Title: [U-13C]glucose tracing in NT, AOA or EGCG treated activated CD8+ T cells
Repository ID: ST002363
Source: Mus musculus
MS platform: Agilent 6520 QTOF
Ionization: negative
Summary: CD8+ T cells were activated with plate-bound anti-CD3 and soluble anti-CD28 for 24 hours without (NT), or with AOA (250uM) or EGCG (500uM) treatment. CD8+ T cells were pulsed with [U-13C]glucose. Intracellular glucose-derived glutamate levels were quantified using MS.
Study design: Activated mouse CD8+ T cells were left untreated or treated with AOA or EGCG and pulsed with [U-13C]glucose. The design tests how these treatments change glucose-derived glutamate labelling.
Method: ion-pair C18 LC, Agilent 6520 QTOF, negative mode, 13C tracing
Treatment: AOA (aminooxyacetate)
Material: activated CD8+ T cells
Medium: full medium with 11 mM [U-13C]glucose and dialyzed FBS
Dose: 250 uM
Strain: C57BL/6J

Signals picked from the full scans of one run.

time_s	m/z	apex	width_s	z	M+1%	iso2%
458	258.038	1.5e3	5	-	-	-
459	232.943	1.2e3	10	-	-	-
459	102.956	1.9e3	18	-	-	-
459	164.956	4.4e3	20	-	-	-
461	216.927	1.4e3	9	-	-	-
461	69.069	1.2e3	2	-	-	-
462	437.033	1.9e3	4	1	22	-
462	316.073	1.8e3	3	-	-	-
462	415.048	1.8e3	2	1	26	-
462	385.062	2.0e3	4	1	27	-
462	375.034	1.4e3	4	1	27	-
462	415.053	1.6e3	4	-	-	-
462	134.865	1.4e3	11	-	-	-
463	332.147	1.2e3	4	-	-	-
463	226.980	1.2e3	4	-	-	-
463	69.069	1.2e3	8	-	-	-
464	296.056	3.1e3	15	-	-	-
465	382.120	1.5e3	3	-	-	-
466	314.126	1.4e3	1	-	-	-
466	242.094	1.5e3	5	-	-	-
466	309.078	3.0e3	6	-	-	-
466	385.188	4.0e3	3	-	-	-
466	967.003	2.1e3	14	1	21	-
467	565.291	3.6e3	3	1	24	-
467	437.184	2.5e3	5	-	-	-
467	154.973	1.9e3	6	-	-	-
467	287.097	4.5e3	4	1	15	-
467	489.156	2.1e3	5	-	-	-
467	314.122	1.8e3	3	-	-	-
467	336.104	1.3e3	4	-	-	-
467	445.191	4.1e3	4	-	-	-
467	233.059	2.4e3	5	-	-	-
467	156.077	1.1e3	3	-	-	-
467	619.302	3.3e3	3	-	-	-
467	427.155	1.9e3	4	-	-	-
467	384.194	1.5e3	4	-	-	-
468	401.089	4.5e3	5	-	-	-
468	334.125	2.6e3	2	1	30	-
468	391.039	1.2e3	6	-	-	-
469	204.970	1.7e3	6	-	-	-
470	299.061	1.5e3	3	-	-	-
470	290.037	1.9e3	2	-	-	-
470	228.064	1.3e3	13	-	-	-
471	350.155	1.9e3	2	-	-	-
471	222.049	3.1e3	3	-	-	-
471	274.020	2.4e3	4	-	-	-
471	331.113	2.3e3	3	1	24	-
472	290.036	2.3e3	5	-	-	-
472	252.038	2.1e3	3	-	-	-
472	212.020	1.9e3	4	-	-	-
472	322.150	1.3e3	2	-	-	-
473	213.085	4.2e3	4	-	-	-
473	213.084	4.6e3	2	1	11	-
473	225.099	1.2e3	4	-	-	-
473	281.073	1.6e3	2	-	-	-
474	203.056	1.7e3	3	-	-	-
476	216.927	1.3e3	15	-	-	-
477	154.927	1.2e3	14	-	-	-
477	131.082	1.6e3	3	-	-	-
477	199.069	1.2e3	1	-	-	-
478	197.964	1.3e3	4	-	-	-
480	327.066	2.1e3	15	-	-	-
480	69.069	1.3e3	4	-	-	-
481	164.956	3.5e3	15	-	-	-
481	180.973	1.3e3	13	-	-	-
482	154.973	1.3e3	6	-	-	-
482	102.956	1.6e3	12	-	-	-
483	290.066	3.8e3	3	-	-	-
484	226.981	1.2e3	10	-	-	-
484	259.020	1.5e3	6	-	-	-
485	658.117	1.2e3	4	-	-	-
486	191.019	2.2e3	5	-	-	-
486	193.026	1.7e3	5	-	-	-
486	637.139	4.3e3	4	-	-	-
486	709.111	1.9e3	3	1	37	-
486	665.063	1.4e3	4	1	48	54
486	1247.281	1.1e3	2	-	-	-
486	638.148	3.0e3	3	1	47	-
486	645.188	1.5e3	4	-	-	-
486	296.038	1.9e3	2	-	-	-
486	643.180	1.2e3	4	1	56	-
487	657.114	2.3e3	4	-	-	-
487	640.167	1.4e3	4	1	37	-
487	306.075	1.7e3	6	-	-	-
487	654.193	1.4e3	3	-	-	-
489	469.042	1.9e3	3	-	-	-
489	429.089	4.3e3	2	1	31	-
492	164.955	2.8e3	21	-	-	-
493	102.955	1.5e3	20	-	-	-
493	69.069	1.3e3	5	-	-	-
493	458.063	1.5e3	3	1	31	-
494	347.104	2.3e3	3	1	34	-
494	337.075	1.8e3	2	-	-	-
494	180.973	1.3e3	15	-	-	-
496	116.928	1.9e3	23	-	-	-
496	458.108	1.1e3	1	-	-	-
496	134.865	1.4e3	10	-	-	-
497	451.073	4.2e3	6	-	-	-
497	452.076	3.3e3	5	-	-	-
497	458.114	1.3e3	4	1	38	-
498	467.034	1.6e3	5	1	23	-
498	412.114	3.2e3	8	-	-	-
498	472.052	1.7e3	4	1	43	-
500	601.212	1.7e3	2	1	33	-
503	618.149	2.5e3	4	-	-	-
503	457.134	1.7e3	5	-	-	-
504	69.069	1.3e3	4	-	-	-
505	792.091	1.2e3	7	-	-	-
506	572.068	1.4e3	7	-	-	-
506	740.121	1.3e3	7	1	33	-
506	672.134	2.2e3	7	-	-	-
506	770.110	1.7e3	7	-	-	-
507	146.939	1.3e3	19	-	-	-
507	432.089	1.1e3	3	-	-	-
507	547.075	2.2e3	8	-	-	-
507	551.090	3.9e3	8	1	36	-
508	549.083	2.9e3	8	-	-	-
508	548.080	1.2e3	8	-	-	-
509	180.974	1.2e3	6	-	-	-
510	342.852	3.4e3	2	-	-	-
510	104.929	2.8e3	2	-	-	-
510	138.894	1.8e3	2	-	-	-
510	344.851	1.6e3	2	-	-	-
510	198.896	1.4e3	2	-	-	-
510	340.858	4.5e3	2	-	-	-
510	342.855	3.6e3	2	-	-	-
510	260.916	1.6e3	3	-	-	-
510	198.894	1.5e3	2	-	-	-
510	338.860	2.7e3	2	-	-	-
510	240.909	1.5e3	2	-	-	-
510	258.916	1.4e3	2	-	-	-
510	454.835	1.4e3	2	-	-	-
510	336.859	1.3e3	3	-	-	-
510	182.898	1.3e3	4	-	-	-
511	308.904	3.1e3	3	1	22	-
511	456.832	1.2e3	2	-	-	-
511	248.886	1.6e3	3	-	-	-
511	452.839	1.4e3	2	-	-	-
511	136.907	2.6e3	3	-	-	-
511	180.899	2.4e3	4	-	-	-
511	420.889	2.9e3	3	-	-	-
512	294.879	2.7e3	3	1	28	78
512	422.885	2.1e3	1	1	30	-
512	418.889	2.3e3	4	1	40	-
512	116.988	1.3e3	2	-	-	-
512	534.867	1.3e3	5	-	-	-
513	210.950	2.5e3	9	-	-	-
513	208.961	2.2e3	11	-	-	-
513	389.938	1.3e3	5	-	-	-
513	246.962	1.3e3	4	-	-	-
513	387.940	3.7e3	5	-	-	-
513	501.922	1.5e3	5	-	-	-
513	116.985	1.1e3	6	-	-	-
513	275.958	2.0e3	7	-	-	-
513	227.966	1.1e3	8	-	-	-
513	376.906	1.1e3	1	-	-	-
514	388.938	4.1e3	6	-	-	-
514	322.941	3.5e3	8	-	-	-
514	264.928	3.1e3	6	-	-	-
514	500.920	2.5e3	5	-	-	-
514	278.923	2.4e3	8	-	-	-
514	276.955	1.5e3	4	-	-	-
514	148.949	4.4e3	9	-	-	-
514	502.918	2.0e3	5	1	49	-
514	454.927	1.9e3	6	-	-	-
514	263.931	1.7e3	4	-	-	-
514	408.934	1.4e3	6	-	-	-
514	115.989	1.3e3	9	-	-	-
514	323.942	1.5e3	4	-	-	-
514	390.927	1.9e3	7	-	-	-
514	392.910	1.3e3	7	-	-	-
515	956.974	2.1e3	10	-	-	-
515	342.945	2.0e3	6	-	-	-
515	150.946	1.7e3	10	-	-	-
516	957.970	3.1e3	11	-	-	-
516	294.952	1.3e3	3	-	-	-
516	324.940	1.2e3	4	1	29	-
516	228.967	1.2e3	5	-	-	-
516	164.945	1.7e3	11	-	-	-
516	323.946	1.2e3	2	-	-	-
517	128.878	1.8e3	14	-	-	-
517	228.963	1.2e3	4	-	-	-
518	126.881	3.0e3	14	-	-	-
519	164.836	2.1e3	10	-	-	-
519	240.855	1.7e3	11	-	-	-
519	294.953	1.2e3	5	-	-	-
519	170.870	4.0e3	14	-	-	-
520	238.858	2.7e3	12	-	-	-
520	172.867	2.3e3	14	-	-	-
520	982.990	1.2e3	29	-	-	-
521	306.911	1.3e3	3	-	-	-
521	248.886	1.5e3	11	-	-	-
522	240.910	2.3e3	3	-	-	-
523	164.954	1.6e3	11	-	-	-
524	69.068	1.1e3	5	-	-	-
524	196.894	2.2e3	9	-	-	-
525	619.117	1.6e3	14	-	-	-
525	258.916	1.6e3	14	-	-	-
525	102.950	2.8e3	19	-	-	-
526	240.909	3.1e3	15	-	-	-
526	336.860	1.3e3	12	-	-	-
527	78.959	1.7e3	17	-	-	-
527	168.836	1.3e3	6	-	-	-
527	226.976	1.2e3	2	-	-	-
528	170.831	1.8e3	3	-	-	-
528	170.833	1.9e3	4	-	-	-
529	617.110	1.5e3	14	-	-	-
529	172.829	1.2e3	6	-	-	-
529	136.905	1.1e3	2	-	-	-
530	963.414	2.1e3	3	-	-	-
530	552.973	4.1e3	89	-	-	-
530	69.069	1.2e3	6	-	-	-
531	529.945	1.1e3	19	-	-	-
532	196.893	1.6e3	3	-	-	-
532	189.931	3.6e3	3	-	-	-
532	136.908	1.5e3	7	-	-	-
532	145.941	2.9e3	3	-	-	-
533	553.977	1.2e3	38	-	-	-
534	319.890	1.2e3	2	-	-	-
535	180.904	1.7e3	10	-	-	-
535	320.886	4.2e3	10	-	-	-
535	172.866	1.5e3	8	-	-	-
536	130.966	3.1e3	9	-	-	-
536	502.859	1.8e3	6	-	-	-
536	450.844	1.7e3	8	-	-	-
536	248.898	1.4e3	4	-	-	-
536	136.910	1.2e3	7	-	-	-
536	206.973	1.5e3	5	-	-	-
536	226.925	2.1e3	16	-	-	-
536	242.943	4.6e3	16	-	-	-
536	434.872	4.4e3	5	1	13	-
536	164.929	4.4e3	10	-	-	-
536	564.830	1.4e3	4	-	-	-
536	310.923	1.3e3	1	-	-	-
537	310.873	2.3e3	9	-	-	-
537	126.880	2.0e3	9	-	-	-
537	208.917	1.5e3	3	-	-	-
537	170.870	2.3e3	10	-	-	-
537	372.900	3.4e3	8	-	-	-
537	294.888	2.2e3	7	-	-	-
537	440.866	1.2e3	3	-	-	-
538	175.959	1.9e3	10	-	-	-
538	248.901	1.6e3	10	-	-	-
539	208.918	1.3e3	13	-	-	-
540	388.874	1.2e3	10	-	-	-
540	166.924	1.4e3	15	-	-	-
545	226.927	1.7e3	3	-	-	-
545	164.933	2.5e3	2	-	-	-
545	625.183	1.2e3	2	-	-	-
546	653.274	2.6e3	3	1	32	-
548	576.084	2.5e3	31	-	-	-
549	164.935	2.3e3	6	-	-	-
551	240.909	1.5e3	11	-	-	-
552	230.956	2.0e3	12	-	-	-
556	204.967	1.5e3	21	-	-	-
557	164.936	1.7e3	2	-	-	-
563	69.069	1.1e3	17	-	-	-
563	204.965	1.4e3	20	-	-	-
564	130.966	1.2e3	19	-	-	-
564	204.962	1.5e3	2	-	-	-
568	320.887	1.2e3	13	-	-	-
568	553.975	1.2e3	13	-	-	-
569	164.942	1.7e3	2	-	-	-
569	240.910	1.6e3	11	-	-	-
572	164.942	1.5e3	2	-	-	-
577	164.938	1.6e3	3	-	-	-
577	240.911	1.3e3	5	-	-	-
578	204.962	1.5e3	3	-	-	-
581	164.941	1.6e3	4	-	-	-
582	240.910	1.3e3	8	-	-	-
582	248.903	1.1e3	6	-	-	-
584	204.964	1.4e3	5	-	-	-
585	178.977	1.6e3	21	-	-	-
586	164.936	1.6e3	2	-	-	-
588	204.963	1.3e3	4	-	-	-
588	563.922	1.2e3	3	1	48	32
594	304.913	1.5e3	35	-	-	-
596	240.911	1.1e3	4	-	-	-
599	164.938	1.6e3	6	-	-	-
600	206.972	1.8e3	19	-	-	-
603	240.910	1.3e3	36	-	-	-
608	204.966	1.3e3	1	-	-	-
609	114.991	1.1e3	7	-	-	-
614	164.941	1.4e3	4	-	-	-
616	69.068	1.2e3	9	-	-	-
617	304.913	1.2e3	15	-	-	-
618	204.963	1.5e3	28	-	-	-
622	204.965	1.4e3	5	-	-	-
627	154.974	3.6e3	106	-	-	-
627	204.964	1.5e3	5	-	-	-
627	164.941	1.2e3	2	-	-	-
628	204.964	1.4e3	20	-	-	-
630	230.955	4.4e3	71	-	-	-
631	164.945	1.4e3	4	-	-	-
632	240.910	1.1e3	9	-	-	-
633	304.915	1.1e3	7	-	-	-
635	164.938	1.5e3	4	-	-	-
638	345.008	1.2e3	6	-	-	-
644	164.943	1.6e3	2	-	-	-
645	130.966	1.2e3	22	-	-	-
645	320.887	1.2e3	15	-	-	-
646	164.938	1.6e3	1	-	-	-
646	226.923	1.2e3	6	-	-	-
646	170.870	1.2e3	19	-	-	-
647	304.913	1.7e3	14	-	-	-
648	204.962	1.2e3	4	-	-	-
649	248.899	1.1e3	1	-	-	-
649	240.909	1.6e3	2	-	-	-
650	304.914	1.6e3	4	-	-	-
650	226.922	1.3e3	3	-	-	-
651	240.911	1.5e3	8	-	-	-
654	226.922	1.5e3	4	-	-	-
654	564.922	1.3e3	7	-	-	-
